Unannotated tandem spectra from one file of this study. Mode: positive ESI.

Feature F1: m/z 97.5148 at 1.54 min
56.9656 (6)
72.9376 (10)
77.0019 (13)
77.9995 (100)
86.0072 (6)
87.0046 (77)
90.9479 (3)

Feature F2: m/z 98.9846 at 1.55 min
72.9376 (2)
77.9995 (19)
78.9990 (2)
80.9739 (1)
81.0704 (1)
87.0046 (14)
88.0045 (6)
90.9479 (1)
97.0096 (1)
98.9851 (100)

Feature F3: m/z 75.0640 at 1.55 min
74.0604 (100)
75.0639 (12)

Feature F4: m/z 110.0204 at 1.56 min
77.9995 (100)
78.9992 (11)
87.0047 (74)
88.0047 (31)

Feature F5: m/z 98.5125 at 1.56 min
56.9656 (3)
72.9378 (9)
77.9995 (100)
78.9997 (6)
80.9741 (7)
81.0704 (5)
87.0046 (72)
88.0046 (16)
90.9479 (4)

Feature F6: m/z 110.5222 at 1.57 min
72.9376 (3)
77.9995 (100)
78.9992 (24)
87.0047 (83)
88.0047 (75)
97.0097 (7)

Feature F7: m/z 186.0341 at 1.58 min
67.9353 (4)
85.9462 (8)
121.0078 (14)
126.9727 (16)
139.0180 (3)
140.9504 (18)
144.9385 (15)
145.0077 (9)
145.9671 (3)
162.9484 (6)
163.0171 (100)
181.0281 (26)

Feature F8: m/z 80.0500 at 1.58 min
53.0394 (1)
57.0580 (1)
80.0497 (100)

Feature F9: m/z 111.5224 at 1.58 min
70.9421 (4)
70.9587 (7)
78.9992 (33)
79.9975 (11)
84.0817 (4)
88.0046 (100)
89.0021 (34)
97.0097 (7)
98.0072 (3)

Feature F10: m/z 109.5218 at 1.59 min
77.0019 (6)
77.9994 (100)
86.0070 (4)
87.0046 (70)

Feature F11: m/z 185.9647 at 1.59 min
67.9352 (3)
85.9462 (8)
121.0079 (15)
126.9726 (17)
140.9505 (16)
144.9385 (14)
145.0078 (10)
162.9484 (6)
163.0172 (100)
181.0283 (27)

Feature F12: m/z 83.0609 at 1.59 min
55.0549 (100)
56.0500 (54)
62.0247 (32)
71.0294 (52)
83.0608 (85)

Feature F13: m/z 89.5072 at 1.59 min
56.9655 (3)
72.0452 (100)
72.0813 (17)
72.9376 (9)
73.0480 (4)
77.9994 (31)
87.0045 (24)

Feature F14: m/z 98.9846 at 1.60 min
56.9656 (1)
71.0500 (1)
72.9377 (1)
77.9995 (13)
78.9992 (2)
80.9741 (1)
81.0704 (1)
87.0046 (10)
88.0046 (6)
98.9851 (100)

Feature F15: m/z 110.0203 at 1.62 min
77.9995 (100)
78.9992 (11)
87.0046 (76)
88.0046 (27)

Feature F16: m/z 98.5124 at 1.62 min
56.9656 (4)
72.9376 (11)
77.9994 (100)
78.9992 (6)
80.9742 (7)
81.0704 (6)
87.0046 (86)
88.0045 (16)
90.9479 (4)

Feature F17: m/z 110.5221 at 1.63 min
72.9375 (3)
77.9994 (100)
78.9992 (26)
87.0046 (75)
88.0046 (72)
97.0096 (6)

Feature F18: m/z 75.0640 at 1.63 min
74.0604 (100)
74.0966 (1)
75.0639 (12)

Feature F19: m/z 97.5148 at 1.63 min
56.9656 (7)
69.0704 (3)
70.0657 (3)
72.9376 (8)
77.0018 (9)
77.9994 (100)
79.0550 (4)
86.0071 (8)
87.0046 (87)
90.9479 (4)

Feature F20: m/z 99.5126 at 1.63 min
77.9994 (34)
78.9991 (25)
80.9739 (13)
81.0704 (15)
87.0045 (25)
88.0046 (100)
89.0020 (19)
97.0094 (8)

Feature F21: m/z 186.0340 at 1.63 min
67.9353 (4)
85.9464 (8)
121.0079 (15)
126.9728 (15)
139.0179 (3)
140.9505 (14)
144.9385 (13)
145.0077 (9)
162.9481 (5)
163.0172 (100)
181.0282 (27)

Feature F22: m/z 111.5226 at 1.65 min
70.9426 (4)
70.9586 (8)
78.9998 (34)
79.9974 (12)
84.0816 (5)
88.0045 (100)
89.0020 (32)
97.0097 (8)
98.0079 (3)

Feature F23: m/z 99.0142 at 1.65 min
72.9376 (11)
77.9995 (100)
78.9991 (11)
80.9740 (10)
81.0704 (6)
87.0046 (77)
88.0046 (41)
97.0096 (4)

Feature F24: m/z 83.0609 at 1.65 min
55.0547 (75)
56.0502 (64)
62.0247 (18)
71.0294 (25)
83.0605 (100)

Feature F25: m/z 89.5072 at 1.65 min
72.0453 (100)
72.0814 (17)
72.9376 (7)
73.0482 (3)
77.9995 (22)
87.0046 (21)

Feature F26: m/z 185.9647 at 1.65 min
67.9352 (4)
85.9462 (7)
88.0222 (4)
121.0078 (15)
126.9727 (14)
139.0178 (3)
140.9505 (13)
144.9385 (12)
145.0077 (9)
162.9485 (5)
163.0173 (100)
181.0284 (27)

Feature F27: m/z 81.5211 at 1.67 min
53.0393 (22)
56.9655 (13)
62.0245 (3)
65.0391 (4)
71.0293 (9)
79.0549 (100)

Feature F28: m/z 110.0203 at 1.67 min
77.9994 (100)
78.9991 (13)
87.0046 (74)
88.0046 (37)

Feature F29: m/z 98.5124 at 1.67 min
56.9656 (5)
71.0500 (4)
72.9376 (9)
77.9995 (100)
78.9991 (4)
80.9743 (7)
81.0704 (6)
87.0046 (72)
88.0046 (16)

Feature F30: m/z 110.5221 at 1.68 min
72.9374 (3)
77.9994 (100)
78.9991 (29)
87.0046 (75)
88.0046 (83)
97.0096 (6)

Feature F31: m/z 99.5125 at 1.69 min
71.0499 (9)
77.9994 (33)
78.9992 (28)
80.9740 (19)
81.0704 (17)
87.0046 (25)
88.0045 (100)
89.0020 (26)
97.0098 (11)

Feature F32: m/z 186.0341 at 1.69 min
67.9354 (3)
85.9464 (7)
88.0224 (6)
121.0079 (13)
126.9728 (15)
134.0270 (3)
139.0180 (3)
140.9505 (15)
144.9385 (11)
145.0077 (8)
162.9483 (5)
163.0172 (100)
181.0282 (26)

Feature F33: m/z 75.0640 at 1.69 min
74.0604 (100)
74.0965 (1)
75.0639 (12)

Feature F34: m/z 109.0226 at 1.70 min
67.0549 (7)
77.0020 (12)
77.9994 (100)
86.0070 (11)
87.0046 (85)

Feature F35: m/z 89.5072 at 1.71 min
72.0452 (100)
72.0813 (17)
72.9376 (6)
77.9994 (20)
87.0045 (19)

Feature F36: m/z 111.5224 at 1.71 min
70.9427 (4)
70.9587 (8)
78.9998 (31)
79.9974 (11)
84.0816 (5)
88.0045 (100)
89.0028 (33)
97.0096 (8)

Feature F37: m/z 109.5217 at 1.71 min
67.0549 (4)
77.0020 (6)
77.9995 (100)
86.0070 (5)
87.0047 (73)

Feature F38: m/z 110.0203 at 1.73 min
77.9995 (100)
78.9992 (15)
87.0047 (79)
88.0047 (43)
97.0096 (3)

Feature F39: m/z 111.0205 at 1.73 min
70.9587 (4)
77.9994 (31)
78.9991 (32)
79.9974 (5)
87.0046 (24)
88.0046 (100)
89.0020 (16)
97.0097 (8)

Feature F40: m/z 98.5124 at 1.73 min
56.9656 (8)
72.9378 (11)
77.9994 (100)
80.9740 (19)
81.0704 (12)
87.0046 (82)
88.0046 (29)

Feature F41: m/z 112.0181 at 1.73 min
69.0704 (4)
70.0292 (3)
70.9422 (9)
70.9582 (21)
78.9992 (24)
79.9974 (31)
84.0810 (15)
88.0046 (81)
89.0021 (100)
90.0007 (6)
97.0098 (6)
98.0072 (9)

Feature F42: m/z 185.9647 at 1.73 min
85.9461 (5)
88.0222 (13)
121.0077 (14)
126.0544 (3)
126.9726 (11)
134.0270 (8)
139.0178 (3)
140.9504 (11)
144.0658 (3)
144.9384 (8)
145.0077 (10)
162.9483 (4)
163.0172 (100)
181.0283 (27)

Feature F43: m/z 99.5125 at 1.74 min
77.9994 (27)
78.9991 (29)
80.9740 (22)
81.0705 (19)
87.0047 (27)
88.0045 (100)
89.0018 (24)

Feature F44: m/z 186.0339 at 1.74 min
85.9461 (5)
88.0222 (13)
121.0078 (14)
126.0546 (3)
126.9726 (10)
134.0270 (7)
139.0177 (3)
140.9504 (10)
144.0659 (4)
144.9385 (9)
145.0077 (8)
162.9484 (4)
163.0172 (100)
181.0283 (28)

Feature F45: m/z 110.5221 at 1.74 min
68.9940 (3)
72.9377 (4)
77.9995 (100)
78.9992 (35)
87.0047 (76)
88.0047 (98)
97.0098 (9)

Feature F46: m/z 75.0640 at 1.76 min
74.0604 (100)
74.0966 (1)
75.0639 (13)

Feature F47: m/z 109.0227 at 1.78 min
67.0550 (11)
77.0019 (13)
77.9994 (100)
81.0704 (5)
86.0071 (11)
87.0046 (86)

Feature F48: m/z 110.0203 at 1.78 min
77.9995 (100)
78.9991 (14)
87.0046 (73)
88.0046 (44)
97.0095 (3)

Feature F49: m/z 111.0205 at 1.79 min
69.0704 (3)
77.9994 (35)
78.9991 (32)
79.9974 (6)
87.0046 (27)
88.0046 (100)
89.0020 (19)
97.0096 (8)

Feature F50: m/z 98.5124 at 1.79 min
56.9656 (8)
71.0500 (7)
72.9377 (8)
77.9995 (100)
78.9999 (7)
80.9740 (14)
81.0704 (8)
87.0047 (73)
88.0046 (22)

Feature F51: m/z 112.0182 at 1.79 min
55.0548 (4)
70.0292 (4)
70.9420 (9)
70.9588 (15)
78.9992 (23)
79.9975 (32)
84.0809 (20)
88.0046 (83)
89.0021 (100)
90.0009 (7)
97.0097 (8)
98.0082 (8)

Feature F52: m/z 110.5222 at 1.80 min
72.9375 (3)
77.9994 (100)
78.9999 (32)
87.0046 (67)
88.0046 (82)
97.0097 (6)

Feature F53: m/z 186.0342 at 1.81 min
88.0223 (11)
112.1120 (3)
121.0079 (14)
126.9727 (5)
134.0271 (6)
139.0178 (4)
140.9521 (4)
144.9387 (4)
145.0076 (8)
163.0172 (100)
181.0283 (29)

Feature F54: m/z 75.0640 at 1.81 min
74.0604 (100)
74.0965 (1)
75.0639 (12)

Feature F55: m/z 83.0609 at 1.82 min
55.0546 (52)
56.0503 (81)
62.0247 (23)
71.0300 (17)
83.0604 (100)

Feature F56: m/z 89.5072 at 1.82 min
72.0452 (100)
72.0813 (18)
72.9377 (4)
77.9994 (12)
87.0046 (11)

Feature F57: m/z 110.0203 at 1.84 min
77.9994 (100)
78.9991 (13)
87.0046 (68)
88.0045 (36)

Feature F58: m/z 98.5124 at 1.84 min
56.9656 (10)
71.0500 (7)
72.9377 (8)
77.9995 (100)
78.9991 (6)
80.9742 (13)
81.0704 (10)
87.0046 (70)
88.0046 (19)

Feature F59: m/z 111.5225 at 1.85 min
70.9428 (3)
70.9588 (5)
78.9992 (31)
79.9974 (12)
84.0808 (6)
88.0046 (100)
89.0020 (37)
97.0097 (9)

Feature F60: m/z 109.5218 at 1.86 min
67.0549 (4)
72.9375 (3)
77.0019 (6)
77.9994 (100)
86.0071 (5)
87.0046 (79)

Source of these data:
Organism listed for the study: Rattus norvegicus
Mass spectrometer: Thermo Q Exactive HF-X Orbitrap
Preparation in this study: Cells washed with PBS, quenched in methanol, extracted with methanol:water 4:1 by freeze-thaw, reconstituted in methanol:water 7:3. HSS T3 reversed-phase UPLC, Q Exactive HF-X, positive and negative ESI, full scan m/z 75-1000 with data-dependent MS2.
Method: positive ion mode, reversed phase HSS T3
Sample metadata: chromatography: Reversed phase; ACQUITY UPLC HSS T3 (100 x 2.1mm,1.8um); material: Rat H9C2 cell line
Project: The metabolic effects of succinylation and desuccinylation of HADHB at lysine 292
